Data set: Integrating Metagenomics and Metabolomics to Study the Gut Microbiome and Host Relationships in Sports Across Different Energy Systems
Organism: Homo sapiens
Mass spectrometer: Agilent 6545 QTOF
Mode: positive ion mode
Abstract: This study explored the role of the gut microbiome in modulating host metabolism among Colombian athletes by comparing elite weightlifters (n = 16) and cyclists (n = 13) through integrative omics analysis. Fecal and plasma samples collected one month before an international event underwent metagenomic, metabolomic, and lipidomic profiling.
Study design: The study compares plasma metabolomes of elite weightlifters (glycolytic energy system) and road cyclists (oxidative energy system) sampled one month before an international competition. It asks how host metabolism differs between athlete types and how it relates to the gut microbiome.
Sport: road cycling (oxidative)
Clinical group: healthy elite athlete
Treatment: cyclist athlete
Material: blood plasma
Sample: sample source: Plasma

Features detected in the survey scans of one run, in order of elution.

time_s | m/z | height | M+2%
451 | 414.301 | 2.8e3 | -
451 | 737.290 | 2.7e3 | -
451 | 804.687 | 2.4e3 | -
451 | 135.080 | 1.2e3 | -
452 | 830.200 | 8.2e3 | -
452 | 948.655 | 6.1e3 | -
452 | 738.068 | 5.7e3 | -
452 | 804.937 | 5.5e3 | -
452 | 919.925 | 4.5e3 | -
452 | 663.863 | 4.5e3 | -
452 | 919.638 | 4.1e3 | -
452 | 512.268 | 3.2e3 | -
452 | 919.497 | 2.8e3 | -
452 | 664.262 | 2.7e3 | -
452 | 715.501 | 2.4e3 | -
452 | 139.039 | 2.4e3 | -
452 | 920.353 | 2.2e3 | -
452 | 738.290 | 2.1e3 | -
452 | 663.762 | 1.9e3 | -
452 | 195.102 | 1.9e3 | -
452 | 163.075 | 1.8e3 | -
452 | 603.785 | 1.6e3 | -
452 | 603.877 | 1.5e3 | -
452 | 664.008 | 1.4e3 | -
452 | 738.011 | 1.3e3 | -
453 | 947.796 | 8.5e3 | -
453 | 737.956 | 8.4e3 | -
453 | 663.962 | 7.5e3 | -
453 | 737.400 | 5.6e3 | -
453 | 805.062 | 5.4e3 | -
453 | 830.324 | 5.2e3 | -
453 | 805.186 | 4.5e3 | -
453 | 804.812 | 4.5e3 | -
453 | 664.162 | 4.1e3 | -
453 | 920.067 | 3.7e3 | -
453 | 715.388 | 3.4e3 | -
453 | 948.429 | 2.1e3 | -
453 | 644.154 | 1.7e3 | -
453 | 948.569 | 1.5e3 | -
453 | 664.565 | 1.5e3 | -
453 | 1072.575 | 1.3e3 | -
453 | 955.785 | 1.3e3 | -
453 | 948.726 | 1.2e3 | -
454 | 919.781 | 6.3e3 | -
454 | 664.063 | 4.9e3 | -
454 | 1072.745 | 3.8e3 | -
454 | 1073.076 | 3.6e3 | -
454 | 829.323 | 3.1e3 | -
454 | 948.281 | 2.8e3 | -
454 | 805.438 | 1.8e3 | -
454 | 664.463 | 1.7e3 | -
454 | 603.969 | 1.2e3 | -
455 | 947.652 | 2.5e3 | -
455 | 715.836 | 2.0e3 | -
455 | 1073.407 | 1.4e3 | -
455 | 116.975 | 1.2e3 | -
456 | 568.244 | 8.0e3 | -
456 | 299.139 | 6.9e3 | -
456 | 285.124 | 6.0e3 | -
456 | 584.262 | 5.4e3 | -
456 | 607.253 | 3.4e3 | -
456 | 583.255 | 2.8e3 | -
456 | 638.183 | 2.3e3 | -
456 | 805.563 | 1.8e3 | -
456 | 948.019 | 1.6e3 | -
456 | 287.140 | 1.2e3 | -
457 | 737.798 | 1.9e3 | -
457 | 87.924 | 1.6e3 | -
457 | 75.974 | 1.3e3 | -
460 | 251.129 | 3.3e3 | -
460 | 1048.059 | 2.2e3 | -
460 | 943.054 | 1.8e3 | -
460 | 1073.083 | 1.5e3 | -
460 | 943.158 | 1.4e3 | -
461 | 412.285 | 2.2e3 | -
461 | 466.316 | 2.0e3 | -
461 | 942.955 | 1.4e3 | -
462 | 1047.615 | 2.8e3 | -
462 | 1047.727 | 2.5e3 | -
462 | 1047.951 | 2.3e3 | -
462 | 1047.505 | 1.6e3 | -
462 | 274.092 | 1.4e3 | -
462 | 432.311 | 1.3e3 | -
462 | 266.249 | 2.0e3 | -
462 | 1079.961 | 1.7e3 | -
462 | 1080.290 | 1.5e3 | -
462 | 210.186 | 1.4e3 | -
463 | 1080.081 | 1.9e3 | -
463 | 1079.848 | 1.6e3 | -
463 | 972.166 | 1.2e3 | -
464 | 119.088 | 1.5e3 | -
464 | 972.362 | 1.4e3 | -
464 | 1080.409 | 1.4e3 | -
465 | 255.211 | 2.0e3 | -
465 | 427.158 | 1.5e3 | -
466 | 273.222 | 1.9e3 | -
466 | 805.184 | 1.6e3 | -
467 | 177.128 | 3.6e3 | -
468 | 149.023 | 3.1e3 | -
470 | 70.942 | 1.8e3 | -
471 | 198.186 | 5.8e3 | -
471 | 80.940 | 1.8e3 | -
472 | 233.190 | 4.4e3 | -
472 | 275.201 | 4.3e3 | -
472 | 257.175 | 2.4e3 | -
472 | 249.222 | 2.2e3 | -
473 | 360.275 | 2.0e3 | -
475 | 128.951 | 1.6e3 | -
478 | 512.334 | 4.0e3 | -
479 | 334.124 | 4.4e3 | -
479 | 318.079 | 2.9e3 | -
479 | 295.063 | 2.7e3 | -
479 | 147.081 | 1.8e3 | -
479 | 261.081 | 1.4e3 | -
479 | 97.953 | 1.3e3 | -
479 | 319.081 | 1.2e3 | -
480 | 107.049 | 6.2e3 | -
480 | 175.148 | 1.6e3 | -
480 | 123.117 | 1.5e3 | -
480 | 163.112 | 1.5e3 | -
480 | 205.122 | 1.5e3 | -
481 | 223.133 | 6.9e3 | -
482 | 106.943 | 2.0e3 | -
482 | 121.101 | 1.7e3 | -
482 | 193.159 | 1.6e3 | -
483 | 228.196 | 1.7e3 | -
484 | 250.178 | 4.5e3 | -
484 | 109.101 | 3.2e3 | -
484 | 235.094 | 1.3e3 | -
485 | 95.086 | 2.0e3 | -
485 | 223.064 | 1.2e3 | -
486 | 211.169 | 1.9e3 | -
486 | 114.091 | 1.5e3 | -
487 | 119.088 | 1.5e3 | -
487 | 122.054 | 1.4e3 | -
488 | 737.734 | 1.9e3 | -
488 | 617.259 | 1.3e3 | -
488 | 116.973 | 1.3e3 | -
490 | 279.093 | 5.9e3 | -
490 | 104.107 | 2.1e3 | -
490 | 346.010 | 1.6e3 | -
490 | 209.011 | 1.5e3 | -
490 | 102.947 | 1.4e3 | -
491 | 225.044 | 3.4e3 | -
491 | 223.064 | 1.8e3 | -
492 | 829.566 | 1.3e3 | -
493 | 77.039 | 4.1e3 | -
494 | 272.128 | 1.8e3 | -
494 | 534.317 | 1.2e3 | -
495 | 330.264 | 3.3e3 | -
495 | 599.251 | 1.6e3 | -
495 | 829.943 | 1.5e3 | -
497 | 225.196 | 2.8e3 | -
498 | 601.267 | 3.1e3 | -
498 | 299.140 | 1.8e3 | -
498 | 251.182 | 1.7e3 | -
498 | 118.097 | 1.3e3 | -
498 | 737.511 | 1.3e3 | -
499 | 416.316 | 5.1e3 | -
499 | 289.217 | 3.8e3 | -
499 | 718.281 | 1.6e3 | -
499 | 116.973 | 1.4e3 | -
499 | 225.148 | 1.4e3 | -
500 | 829.952 | 1.3e3 | -
501 | 616.254 | 1.4e3 | -
502 | 1026.516 | 2.2e3 | -
502 | 1026.266 | 1.8e3 | -
502 | 617.258 | 1.5e3 | -
502 | 1026.645 | 1.3e3 | -
503 | 76.943 | 1.5e3 | -
504 | 112.099 | 1.5e3 | -
505 | 249.222 | 3.3e3 | -
505 | 1026.395 | 1.7e3 | -
506 | 273.110 | 2.2e3 | -
507 | 107.049 | 4.6e3 | -
507 | 305.047 | 3.2e3 | -
507 | 233.118 | 2.8e3 | -
507 | 289.078 | 1.6e3 | -
507 | 149.060 | 1.5e3 | -
507 | 121.072 | 1.4e3 | -
509 | 99.959 | 1.3e3 | -
510 | 285.291 | 2.2e3 | -
511 | 883.660 | 2.5e3 | -
511 | 988.066 | 1.3e3 | -
512 | 365.278 | 6.6e3 | -
512 | 342.265 | 4.9e3 | -
512 | 981.504 | 3.3e3 | -
512 | 981.950 | 3.0e3 | -
512 | 1079.552 | 2.3e3 | -
512 | 959.604 | 1.8e3 | -
512 | 1079.680 | 1.6e3 | -
512 | 883.756 | 1.5e3 | -
513 | 981.616 | 3.9e3 | -
513 | 1079.426 | 1.4e3 | -
513 | 883.856 | 1.3e3 | -
513 | 1063.170 | 1.2e3 | -
514 | 301.286 | 5.4e3 | -
514 | 986.447 | 2.9e3 | -
514 | 1079.306 | 2.3e3 | -
514 | 981.389 | 2.0e3 | -
514 | 107.085 | 1.3e3 | -
514 | 888.159 | 1.2e3 | -
515 | 1093.808 | 7.5e3 | -
515 | 985.832 | 7.5e3 | -
515 | 887.758 | 4.8e3 | -
515 | 887.653 | 4.1e3 | -
515 | 887.556 | 3.6e3 | -
515 | 875.047 | 2.0e3 | -
515 | 874.848 | 1.9e3 | -
515 | 887.955 | 1.8e3 | -
515 | 988.606 | 1.5e3 | -
515 | 991.935 | 1.4e3 | -
515 | 988.498 | 1.4e3 | -
515 | 992.050 | 1.3e3 | -
515 | 981.278 | 1.2e3 | -
515 | 1093.969 | 1.2e3 | -
516 | 971.718 | 5.4e3 | -
516 | 986.726 | 4.4e3 | -
516 | 81.938 | 4.2e3 | -
516 | 887.455 | 3.9e3 | -
516 | 971.606 | 3.9e3 | -
516 | 887.350 | 2.8e3 | -
516 | 1080.673 | 2.5e3 | -
516 | 1093.118 | 2.2e3 | -
516 | 982.506 | 2.2e3 | -
516 | 357.279 | 2.1e3 | -
516 | 986.556 | 2.1e3 | -
516 | 87.924 | 2.0e3 | -
516 | 874.650 | 1.9e3 | -
516 | 1096.054 | 1.8e3 | -
516 | 888.048 | 1.7e3 | -
516 | 884.153 | 1.5e3 | -
516 | 874.748 | 1.4e3 | -
516 | 1091.050 | 1.2e3 | -
517 | 1086.363 | 7.2e3 | -
517 | 288.323 | 7.1e3 | -
517 | 881.652 | 5.9e3 | -
517 | 882.355 | 5.9e3 | -
517 | 416.215 | 4.8e3 | -
517 | 1089.561 | 4.0e3 | -
517 | 979.278 | 3.9e3 | -
517 | 971.495 | 3.5e3 | -
517 | 982.721 | 2.9e3 | -
517 | 1080.549 | 2.8e3 | -
517 | 1093.247 | 2.7e3 | -
517 | 984.128 | 2.6e3 | -
517 | 1080.423 | 2.2e3 | -
517 | 1098.064 | 1.8e3 | -
517 | 1096.288 | 1.6e3 | -
517 | 983.830 | 1.6e3 | -
517 | 1096.317 | 1.6e3 | -
517 | 1021.773 | 1.5e3 | -
517 | 1096.176 | 1.5e3 | -
517 | 1089.826 | 1.5e3 | -
517 | 1083.554 | 1.5e3 | -
517 | 944.470 | 1.3e3 | -
518 | 882.454 | 4.0e3 | -
518 | 985.602 | 3.8e3 | -
518 | 1000.624 | 3.2e3 | -
518 | 702.342 | 3.0e3 | -
518 | 882.006 | 2.6e3 | -
518 | 1000.843 | 2.5e3 | -
518 | 882.202 | 2.5e3 | -
518 | 985.492 | 2.4e3 | -
518 | 1089.690 | 2.3e3 | -
518 | 1014.272 | 2.2e3 | -
518 | 783.571 | 2.2e3 | -
518 | 983.945 | 2.1e3 | -
518 | 968.390 | 2.0e3 | -
518 | 882.309 | 2.0e3 | -
518 | 984.054 | 1.9e3 | -
518 | 1083.679 | 1.9e3 | -
518 | 1000.137 | 1.8e3 | -
518 | 972.123 | 1.7e3 | -
518 | 248.124 | 1.7e3 | -
518 | 968.273 | 1.7e3 | -
518 | 801.869 | 1.7e3 | -
518 | 130.050 | 1.5e3 | -
518 | 1050.661 | 1.5e3 | -
518 | 1084.305 | 1.5e3 | -
518 | 1014.768 | 1.3e3 | -
518 | 1099.674 | 1.3e3 | -
519 | 869.248 | 7.2e3 | -
519 | 869.147 | 6.5e3 | -
519 | 869.348 | 5.6e3 | -
519 | 1092.800 | 5.2e3 | -
519 | 1085.554 | 4.2e3 | -
519 | 1092.666 | 3.8e3 | -
519 | 982.394 | 3.5e3 | -
519 | 1000.393 | 3.4e3 | -
519 | 1050.288 | 3.3e3 | -
519 | 1050.163 | 3.2e3 | -
519 | 471.271 | 3.2e3 | -
519 | 966.106 | 3.2e3 | -
519 | 1050.039 | 3.2e3 | -
519 | 968.159 | 3.0e3 | -
519 | 1092.545 | 3.0e3 | -
519 | 982.273 | 2.9e3 | -
519 | 881.552 | 2.9e3 | -
519 | 882.554 | 2.8e3 | -
519 | 1014.397 | 2.8e3 | -
519 | 288.156 | 2.8e3 | -
519 | 982.168 | 2.7e3 | -
519 | 1080.798 | 2.6e3 | -
519 | 1083.932 | 2.5e3 | -
519 | 881.906 | 2.5e3 | -
519 | 985.609 | 2.4e3 | -
519 | 1000.730 | 2.4e3 | -
519 | 984.500 | 2.2e3 | -
519 | 868.847 | 2.1e3 | -
519 | 968.044 | 2.1e3 | -
519 | 971.372 | 2.1e3 | -
519 | 147.078 | 1.8e3 | -
519 | 978.168 | 1.7e3 | -
519 | 968.501 | 1.7e3 | -
519 | 1081.052 | 1.5e3 | -
519 | 1084.426 | 1.5e3 | -
519 | 965.049 | 1.5e3 | -
519 | 869.199 | 1.4e3 | -
519 | 963.713 | 1.3e3 | -
520 | 965.160 | 4.8e3 | -
520 | 868.946 | 4.7e3 | -
520 | 965.549 | 4.6e3 | -
520 | 585.270 | 4.1e3 | -
520 | 1000.508 | 3.8e3 | -
520 | 1088.930 | 3.5e3 | -
520 | 1088.802 | 3.3e3 | -
520 | 1014.519 | 3.3e3 | -
520 | 1083.802 | 2.8e3 | -
520 | 1084.055 | 2.5e3 | -
520 | 1049.913 | 2.1e3 | -
520 | 971.263 | 2.1e3 | -
520 | 971.999 | 2.0e3 | -
520 | 1050.534 | 1.9e3 | -
520 | 1014.645 | 1.9e3 | -
520 | 1089.266 | 1.7e3 | -
520 | 985.381 | 1.6e3 | -
520 | 1095.795 | 1.5e3 | -
520 | 887.145 | 1.4e3 | -
520 | 997.839 | 1.3e3 | -
521 | 869.046 | 5.1e3 | -
521 | 980.221 | 5.1e3 | -
521 | 1089.052 | 3.9e3 | -
521 | 1000.276 | 2.5e3 | -
521 | 977.832 | 2.4e3 | -
521 | 981.174 | 1.8e3 | -
521 | 984.265 | 1.8e3 | -
521 | 574.283 | 1.8e3 | -
521 | 963.384 | 1.5e3 | -
521 | 643.791 | 1.5e3 | -
521 | 1048.164 | 1.4e3 | -
521 | 998.061 | 1.3e3 | -
522 | 1074.049 | 5.3e3 | -
522 | 1073.175 | 4.6e3 | -
522 | 954.268 | 3.8e3 | -
522 | 980.447 | 3.5e3 | -
522 | 954.156 | 3.3e3 | -
522 | 1073.049 | 2.9e3 | -
522 | 980.336 | 2.7e3 | -
522 | 1073.603 | 1.6e3 | -
522 | 963.494 | 1.2e3 | -
522 | 1073.346 | 1.2e3 | -
522 | 983.609 | 1.2e3 | -
523 | 355.264 | 6.8e3 | -
523 | 1073.299 | 6.3e3 | -
523 | 106.087 | 3.4e3 | -
523 | 538.349 | 2.3e3 | -
523 | 1088.670 | 1.8e3 | -
523 | 1073.732 | 1.6e3 | -
523 | 994.175 | 1.5e3 | -
524 | 954.046 | 1.7e3 | -
524 | 72.946 | 1.6e3 | -
524 | 994.063 | 1.3e3 | -
525 | 236.237 | 3.7e3 | -
525 | 244.264 | 2.7e3 | -
525 | 1086.740 | 2.7e3 | -
525 | 1089.555 | 1.7e3 | -
525 | 1096.800 | 1.6e3 | -
525 | 1096.426 | 1.4e3 | -
525 | 968.607 | 1.3e3 | -
525 | 1097.052 | 1.2e3 | -
526 | 1094.176 | 2.8e3 | -
526 | 1096.676 | 1.8e3 | -
527 | 966.500 | 7.7e3 | -
527 | 966.276 | 5.2e3 | -
527 | 1086.611 | 3.9e3 | -
527 | 1088.303 | 1.7e3 | -
528 | 1087.368 | 8.3e3 | -
528 | 1087.243 | 7.3e3 | -
528 | 967.170 | 3.3e3 | -
528 | 93.033 | 2.9e3 | -
528 | 1093.795 | 2.7e3 | -
528 | 1094.426 | 2.1e3 | -
528 | 1091.934 | 1.6e3 | -
528 | 117.935 | 1.6e3 | -
528 | 1089.804 | 1.5e3 | -
528 | 1074.428 | 1.4e3 | -
528 | 966.443 | 1.4e3 | -
528 | 969.168 | 1.3e3 | -
528 | 1078.543 | 1.2e3 | -
